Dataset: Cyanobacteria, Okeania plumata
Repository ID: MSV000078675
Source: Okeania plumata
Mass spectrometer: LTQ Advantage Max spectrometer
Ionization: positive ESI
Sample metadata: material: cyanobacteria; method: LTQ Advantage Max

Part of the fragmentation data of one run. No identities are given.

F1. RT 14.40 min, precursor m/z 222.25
- +++ above 25% of base peak: 94.972	109.062	205.139
- ++ 5-25%: 97.012	123.086	135.048	149.158	151.932	204.088
- + below 5%: 67.020	81.020	161.960	180.171	188.198	206.023	210.843	218.239

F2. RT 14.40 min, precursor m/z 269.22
- +++ above 25% of base peak: 205.116	237.158	241.250	251.008
- ++ 5-25%: 111.011	115.046	120.938	121.964	122.890	127.007	154.889	168.973	175.112	187.943	197.992	208.919	219.206	223.171	226.163	229.214	241.878	252.264	255.283	260.041
- + below 5%: 104.934	166.995	183.203	238.160

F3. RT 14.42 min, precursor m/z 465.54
- +++ above 25% of base peak: 333.303	433.329	447.256	448.417	456.483
- ++ 5-25%: 307.771	310.683	315.165	318.308	351.011	356.376	366.398	367.871	372.193	381.706	385.191	386.261	394.327	398.791	401.111	406.165	407.151	415.300	427.047	429.023	430.391	436.334	450.688

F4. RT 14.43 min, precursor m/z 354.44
- +++ above 25% of base peak: 115.975	221.063	336.076
- ++ 5-25%: 175.014	195.149	238.882
- + below 5%: 183.167	203.240

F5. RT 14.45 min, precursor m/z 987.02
- +++ above 25% of base peak: 816.301
- ++ 5-25%: 332.054	497.236	514.461	558.205	592.131	655.233	799.270	800.290	817.289	842.161	951.572	968.321	969.362	970.279
- + below 5%: 388.132	417.280	519.162	667.297	828.202	952.718

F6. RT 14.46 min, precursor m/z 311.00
- +++ above 25% of base peak: 275.210	293.292
- ++ 5-25%: 252.245	279.240	292.120
- + below 5%: 108.934	127.996	172.953	191.840	207.219	232.296	253.135	255.096	264.293	281.807	301.959

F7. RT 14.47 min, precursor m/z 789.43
- +++ above 25% of base peak: 663.330	681.304	699.238	717.350	735.303	753.335	771.309
- ++ 5-25%: 627.526	645.444	734.698

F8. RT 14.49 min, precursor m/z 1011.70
- +++ above 25% of base peak: 670.554	768.585	992.575	993.547
- ++ 5-25%: 653.450	654.482	655.474	656.537	669.547	671.540	711.497	712.460	713.459	741.707	742.511	767.826	769.512	783.363	794.481	839.603	840.598	861.561	862.522	878.666	879.518	896.682	994.589
- + below 5%: 409.342

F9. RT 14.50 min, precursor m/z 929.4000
- +++ above 25% of base peak: 501.181	514.321	655.331	816.345	911.843	912.495
- ++ 5-25%: 281.189	388.115	497.105	519.206	632.395	799.363	804.602	910.191
- + below 5%: 274.846	340.278	346.382	518.548	535.158	573.306	638.233	703.339	785.184	793.545	868.390	896.531

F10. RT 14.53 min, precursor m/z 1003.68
- +++ above 25% of base peak: 939.425	985.349
- ++ 5-25%: 375.850	519.263	537.424	625.976	631.808	644.477	753.535	787.485	790.636	801.499	832.883	842.707	862.435	867.799	873.818	874.777	889.079	890.455	920.943	921.584	940.683	967.166	971.704	981.670	987.019	988.422

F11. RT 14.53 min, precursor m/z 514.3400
- +++ above 25% of base peak: 447.855	448.680	504.321	505.024
- ++ 5-25%: 299.094	392.311	393.024	405.162	427.973	439.041
- + below 5%: 405.763	456.381	469.190	505.868

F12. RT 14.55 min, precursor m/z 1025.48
- +++ above 25% of base peak: 1007.520	1008.579
- ++ 5-25%: 670.433	854.453	876.446	877.497
- + below 5%: 685.301	961.566

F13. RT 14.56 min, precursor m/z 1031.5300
- +++ above 25% of base peak: 669.495	676.401	733.443	860.523	1013.543	1014.618
- ++ 5-25%: 409.252	563.362	652.396	670.620	677.569	734.545	743.405	763.440	793.421	861.575	870.453	878.461	882.591	883.659	917.521	1012.438
- + below 5%: 744.495	764.488	834.432	879.579	904.487	945.347

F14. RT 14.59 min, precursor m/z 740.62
- +++ above 25% of base peak: 342.049	441.058	652.520
- ++ 5-25%: 225.125	242.859	409.450	414.310	478.511	564.613	569.590	576.796	608.074	619.549	625.191	641.343	651.845	662.803	687.524	690.430	691.177	704.331	722.549	723.495
- + below 5%: 407.463	509.174	604.549	608.782	683.148

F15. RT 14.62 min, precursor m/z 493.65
- +++ above 25% of base peak: 251.315	423.391	443.238	448.526	457.242	461.290	475.242	482.041
- ++ 5-25%: 173.176	225.230	245.098	264.038	283.257	303.347	319.206	340.105	378.047	415.001	422.206	424.323	432.702	436.051	447.429	452.332	456.170	458.398	464.252	491.050

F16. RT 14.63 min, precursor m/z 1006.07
- +++ above 25% of base peak: 546.570	638.452	668.336	763.513	862.586	873.981	874.625	875.419	891.508	987.631
- ++ 5-25%: 506.853	566.713	630.429	655.217	718.209	720.150	721.251	752.362	834.608	842.464	865.496	901.821	905.600	921.922	935.704	944.934	969.196	977.691

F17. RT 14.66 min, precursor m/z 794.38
- +++ above 25% of base peak: 451.317	578.377
- ++ 5-25%: 314.343	423.401	433.319	596.495
- + below 5%: 366.341	441.396

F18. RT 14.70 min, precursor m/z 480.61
- +++ above 25% of base peak: 383.332	462.354
- ++ 5-25%: 194.014	309.317	321.266	347.304	365.297	384.299	463.484
- + below 5%: 366.329

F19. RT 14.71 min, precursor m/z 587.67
- +++ above 25% of base peak: 358.411	440.441	450.409	523.270	551.169	555.011	569.265	570.330	571.698	578.085
- ++ 5-25%: 224.136	275.282	312.246	334.391	415.501	419.237	451.407	474.530	491.449	501.128	505.692	528.313	537.702	541.532	547.713	552.486	556.747	578.968

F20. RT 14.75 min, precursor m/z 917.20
- +++ above 25% of base peak: 516.048	538.362	565.052	566.734	573.510	574.398	581.751	609.539	618.663	619.492	633.602	703.255	761.616	781.218	789.517	816.421	832.272	835.793	854.102	862.213	884.548	888.721	892.813	899.026	900.054
- ++ 5-25%: 559.148	780.594	828.604

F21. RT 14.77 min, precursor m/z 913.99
- +++ above 25% of base peak: 568.408	631.589	766.971	783.334	830.333	844.488	869.704	877.505	881.186	884.473	895.481	896.602
- ++ 5-25%: 567.259	573.518	586.227	587.322	607.209	613.100	629.403	642.503	651.892	740.312	750.272	765.598	831.730	837.901	861.661	882.178

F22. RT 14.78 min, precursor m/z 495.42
- +++ above 25% of base peak: 411.334	463.322	477.755	478.409
- ++ 5-25%: 262.989	341.373	351.989	356.154	379.373	435.261	440.696	451.453	459.450	467.558	486.143
- + below 5%: 227.282	228.012	284.235	381.377	419.324	452.113	487.032	493.492

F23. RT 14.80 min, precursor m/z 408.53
- +++ above 25% of base peak: 311.206	390.283
- ++ 5-25%: 137.948	194.065	293.292
- + below 5%: 312.335	391.273

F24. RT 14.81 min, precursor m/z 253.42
- +++ above 25% of base peak: 197.037	217.222	231.272	235.104
- ++ 5-25%: 93.038	97.008	105.002	119.059	122.939	133.070	156.181	164.974	182.026	188.873	210.092	211.195	226.258	236.133	236.988	237.937	239.111	241.171	243.834
- + below 5%: 108.978	146.964	170.964	196.005	213.049

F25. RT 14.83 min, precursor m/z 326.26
- +++ above 25% of base peak: 174.129	308.261
- ++ 5-25%: 116.117	119.898	147.156	151.179	153.090	158.997	171.141	201.949	226.049	233.077	236.261	243.950	245.108	252.244	255.866	256.944	265.914	283.034	284.017	290.074	309.222
- + below 5%: 119.034	224.162	250.187	285.780	291.001

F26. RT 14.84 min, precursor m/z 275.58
- +++ above 25% of base peak: 133.109	159.160	173.089	239.244	257.181
- ++ 5-25%: 91.028	105.054	107.044	119.003	131.092	145.054	147.074	157.152	161.160	163.013	168.842	175.030	183.150	187.043	197.135	201.134	204.977	215.099	217.116	220.969	229.229	233.136	258.228

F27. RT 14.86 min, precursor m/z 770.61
- +++ above 25% of base peak: 501.099	557.342	612.676	638.390	656.664	728.544	732.423	734.589	751.952	752.678
- ++ 5-25%: 364.253	401.149	410.408	441.167	468.163	485.741	529.467	609.528	617.353	619.265	622.208	639.634	644.990	655.723	670.643	672.596	683.530	739.593

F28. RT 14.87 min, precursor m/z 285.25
- +++ above 25% of base peak: 223.104	252.980	267.180	270.296	270.940
- ++ 5-25%: 125.056	137.086	148.905	175.145	177.178	181.023	201.053	205.259	211.198	215.190	225.087	227.181	235.197	239.062	240.287	241.287	243.223	246.830	255.280
- + below 5%: 95.092	156.044	157.112	250.997

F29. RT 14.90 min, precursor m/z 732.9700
- +++ above 25% of base peak: 579.414	714.427	715.353
- ++ 5-25%: 266.334	370.843	407.236	408.306	423.740	430.425	518.309	540.463	551.899	571.018	571.634	580.439	596.638	618.183	619.409	627.153	637.198	646.143	657.317	661.630	664.304	676.363	700.196	701.118	724.190

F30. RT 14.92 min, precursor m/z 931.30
- +++ above 25% of base peak: 459.227	460.229	632.222	633.240	686.229
- ++ 5-25%: 303.203	388.048	389.086	530.317	531.229	532.375	634.097	634.738	685.243	687.333	749.175	876.952	899.137	912.364	913.425
- + below 5%: 298.228	331.879	428.422	516.302	605.915	732.238	745.938	772.304
